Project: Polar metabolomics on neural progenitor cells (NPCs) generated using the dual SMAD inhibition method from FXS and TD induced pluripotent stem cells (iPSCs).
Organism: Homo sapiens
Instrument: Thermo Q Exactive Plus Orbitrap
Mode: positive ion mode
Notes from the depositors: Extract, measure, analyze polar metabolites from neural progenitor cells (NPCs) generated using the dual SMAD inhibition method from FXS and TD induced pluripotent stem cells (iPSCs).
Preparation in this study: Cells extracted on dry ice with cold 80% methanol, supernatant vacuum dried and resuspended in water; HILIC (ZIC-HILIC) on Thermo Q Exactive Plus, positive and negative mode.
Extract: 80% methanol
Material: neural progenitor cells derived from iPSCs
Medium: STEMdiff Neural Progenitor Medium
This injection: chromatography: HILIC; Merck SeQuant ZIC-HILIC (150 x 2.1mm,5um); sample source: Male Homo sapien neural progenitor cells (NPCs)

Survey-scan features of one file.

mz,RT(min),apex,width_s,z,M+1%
381.091,8.72,2.7e5,10,-,-
80.973,8.72,2.5e5,8,-,-
71.073,8.72,1.9e5,14,-,-
74.024,8.74,2.1e5,15,-,-
367.158,8.77,5.3e5,8,-,-
592.161,8.77,4.1e5,10,-,-
561.192,8.77,4.0e5,10,-,-
405.095,8.77,2.1e5,16,-,-
263.049,8.79,4.5e5,20,-,-
480.653,8.79,3.5e5,8,-,-
307.575,8.84,1.7e5,14,-,-
297.588,8.86,3.1e5,18,-,-
449.087,8.86,3.0e5,17,-,-
302.063,8.86,2.0e5,7,-,-
336.140,8.91,3.8e5,11,-,-
139.018,8.91,2.6e5,37,-,-
81.045,8.91,1.8e5,251,-,-
246.156,8.91,1.6e5,10,-,-
284.053,8.91,1.3e5,11,-,-
380.241,8.91,9.0e4,7,-,-
98.985,8.93,6.1e5,14,-,-
358.122,8.93,2.9e5,9,-,-
611.102,8.93,2.5e5,9,-,-
173.021,8.93,2.4e5,10,-,-
228.037,8.93,2.3e5,11,-,-
238.092,8.93,1.8e5,11,-,-
97.992,8.93,1.6e5,33,-,-
149.060,8.93,1.6e5,81,-,-
260.074,8.93,1.2e5,6,-,-
284.171,8.93,6.9e4,7,-,-
450.018,8.96,3.1e5,9,-,-
407.269,8.96,3.0e5,40,-,-
271.103,8.96,2.6e5,10,-,-
244.165,8.96,1.7e5,10,-,-
403.232,8.96,1.4e5,34,-,-
291.129,8.96,1.2e5,6,-,-
328.125,8.96,1.0e5,6,-,-
89.060,8.96,7.4e4,6,-,-
315.272,8.96,7.3e4,76,-,-
310.113,8.98,4.3e5,11,1,19
417.091,8.98,3.5e5,7,-,-
492.125,8.98,1.7e5,6,-,-
330.046,8.98,1.0e5,7,-,-
306.075,8.98,9.7e4,6,-,-
91.030,8.98,9.6e4,100,-,-
128.954,8.98,7.8e4,9,-,-
491.032,8.98,6.8e4,7,-,-
470.144,9.00,3.9e5,13,1,25
340.028,9.00,3.8e5,21,-,-
308.064,9.00,3.8e5,10,-,-
511.096,9.00,2.4e5,9,-,-
639.072,9.00,1.7e5,10,-,-
292.102,9.00,1.6e5,11,-,-
439.073,9.00,9.3e4,7,-,-
148.087,9.00,8.2e4,9,-,-
175.090,9.00,7.2e4,76,-,-
155.107,9.00,7.1e4,6,-,-
131.082,9.00,6.6e4,27,-,-
167.082,9.00,5.5e4,9,-,-
112.051,9.03,5.6e5,14,-,-
431.072,9.03,4.7e5,11,-,-
455.076,9.03,1.6e5,10,-,-
312.002,9.03,9.9e4,14,-,-
642.108,9.03,9.5e4,6,-,-
178.071,9.03,9.2e4,20,-,-
863.086,9.03,8.5e4,14,-,-
309.129,9.03,7.4e4,17,-,-
182.092,9.03,5.3e4,13,-,-
153.077,9.03,4.6e4,7,-,-
445.060,9.05,4.6e5,10,-,-
508.171,9.05,1.7e5,10,-,-
700.150,9.05,1.4e5,7,-,-
519.127,9.05,1.4e5,10,-,-
208.100,9.05,1.3e5,31,-,-
195.016,9.05,1.2e5,9,-,-
156.073,9.05,7.3e4,10,-,-
213.040,9.07,3.2e5,10,-,-
483.046,9.07,2.2e5,10,-,-
237.996,9.07,1.6e5,13,-,-
136.048,9.07,1.5e5,13,-,-
249.999,9.07,1.4e5,11,-,-
245.061,9.07,1.4e5,7,-,-
325.043,9.07,1.3e5,10,-,-
166.064,9.07,9.6e4,30,-,-
134.081,9.07,8.6e4,19,-,-
325.102,9.07,7.8e4,6,-,-
315.059,9.07,5.5e4,6,-,-
135.081,9.07,5.3e4,11,-,-
819.124,9.10,3.4e5,10,-,-
616.045,9.10,2.6e5,10,-,-
841.106,9.10,2.2e5,9,-,-
273.119,9.10,1.9e5,13,-,-
100.022,9.10,1.8e5,14,-,-
625.115,9.10,1.5e5,11,-,-
275.038,9.10,1.3e5,10,-,-
791.154,9.10,9.7e4,14,-,-
415.122,9.10,9.5e4,6,-,-
97.029,9.10,7.3e4,16,-,-
405.009,9.12,5.8e5,13,-,-
144.066,9.12,5.2e5,14,-,-
282.118,9.12,4.6e5,11,1,21
422.036,9.12,4.0e5,11,-,-
168.066,9.12,3.0e5,11,-,-
426.991,9.12,8.2e4,10,-,-
260.053,9.15,3.3e5,10,-,-
324.059,9.15,3.1e5,10,-,-
284.197,9.15,2.8e5,26,-,-
96.045,9.15,2.6e5,17,-,-
267.174,9.15,1.3e5,16,-,-
213.094,9.15,7.8e4,37,-,-
83.086,9.15,6.3e4,21,-,-
133.097,9.15,6.0e4,10,-,-
138.103,9.15,5.9e4,76,-,-
153.091,9.15,5.7e4,46,-,-
615.154,9.17,1.9e5,10,-,-
653.147,9.17,1.7e5,13,-,-
205.082,9.17,1.4e5,21,-,-
192.050,9.17,9.2e4,14,-,-
646.043,9.17,6.9e4,9,-,-
176.143,9.17,6.5e4,9,-,-
211.084,9.17,5.3e4,11,-,-
102.067,9.17,5.2e4,11,-,-
173.128,9.17,4.7e4,23,-,-
225.196,9.17,4.7e4,11,-,-
164.067,9.19,6.2e5,41,-,-
191.066,9.19,2.2e5,14,-,-
652.053,9.19,1.8e5,10,-,-
141.051,9.19,1.7e5,31,-,-
388.181,9.19,1.4e5,14,-,-
214.969,9.19,1.4e5,6,-,-
304.100,9.19,1.1e5,11,-,-
498.219,9.19,1.0e5,11,-,-
210.061,9.19,8.8e4,21,-,-
223.119,9.19,8.1e4,14,-,-
141.102,9.19,7.8e4,17,-,-
94.046,9.19,7.8e4,33,-,-
282.035,9.19,6.7e4,6,-,-
279.686,9.19,4.8e4,13,-,-
198.124,9.19,4.8e4,16,-,-
339.264,9.22,2.7e5,38,-,-
276.119,9.22,2.4e5,17,-,-
262.103,9.22,2.3e5,24,-,-
125.038,9.22,1.7e5,40,-,-
235.056,9.22,1.7e5,9,-,-
190.107,9.22,1.6e5,244,-,-
255.008,9.22,1.4e5,6,-,-
561.197,9.22,1.3e5,16,-,-
408.273,9.22,7.0e4,21,-,-
157.170,9.22,7.0e4,26,-,-
318.129,9.22,6.3e4,21,-,-
377.228,9.22,4.7e4,10,-,-
330.073,9.24,4.7e5,10,-,-
365.105,9.24,2.1e5,10,-,-
749.107,9.24,1.6e5,6,-,-
234.077,9.24,1.5e5,14,-,-
275.171,9.24,1.4e5,9,-,-
148.076,9.24,8.7e4,14,-,-
157.074,9.24,8.5e4,17,-,-
499.116,9.24,5.4e4,11,-,-
185.990,9.26,3.0e5,9,-,-
89.108,9.26,2.0e5,14,-,-
347.074,9.26,1.8e5,6,-,-
241.985,9.26,1.7e5,6,-,-
204.134,9.26,1.7e5,11,-,-
353.062,9.26,1.3e5,14,-,-
203.223,9.26,6.5e4,6,-,-
151.087,9.26,6.1e4,38,-,-
120.966,9.29,2.8e5,16,-,-
327.009,9.29,2.7e5,7,-,-
205.035,9.29,2.3e5,14,-,-
364.994,9.29,1.9e5,6,-,-
446.033,9.29,1.7e5,7,-,-
104.104,9.29,1.6e5,9,-,-
488.003,9.29,1.6e5,9,-,-
385.059,9.29,1.5e5,6,-,-
142.019,9.29,9.9e4,14,-,-
284.171,9.29,9.0e4,13,-,-
166.046,9.29,6.6e4,17,-,-
161.993,9.29,5.9e4,14,-,-
168.077,9.29,5.8e4,24,-,-
325.092,9.31,5.7e5,7,-,-
220.004,9.31,5.4e5,11,-,-
466.021,9.31,5.0e5,7,-,-
446.047,9.31,4.4e5,9,-,-
239.106,9.31,3.0e5,21,-,-
262.151,9.31,1.9e5,9,-,-
587.052,9.31,1.9e5,7,-,-
728.083,9.31,1.8e5,6,-,-
250.051,9.31,1.5e5,10,-,-
205.022,9.31,1.5e5,10,-,-
179.982,9.31,1.5e5,14,-,-
587.067,9.31,1.3e5,6,-,-
347.167,9.31,1.3e5,9,-,-
246.049,9.31,1.1e5,9,-,-
218.150,9.31,8.9e4,9,-,-
303.177,9.31,8.7e4,17,-,-
576.074,9.31,7.7e4,6,-,-
122.097,9.31,5.5e4,17,-,-
137.046,9.31,5.5e4,7,-,-
214.253,9.31,5.5e4,41,-,-
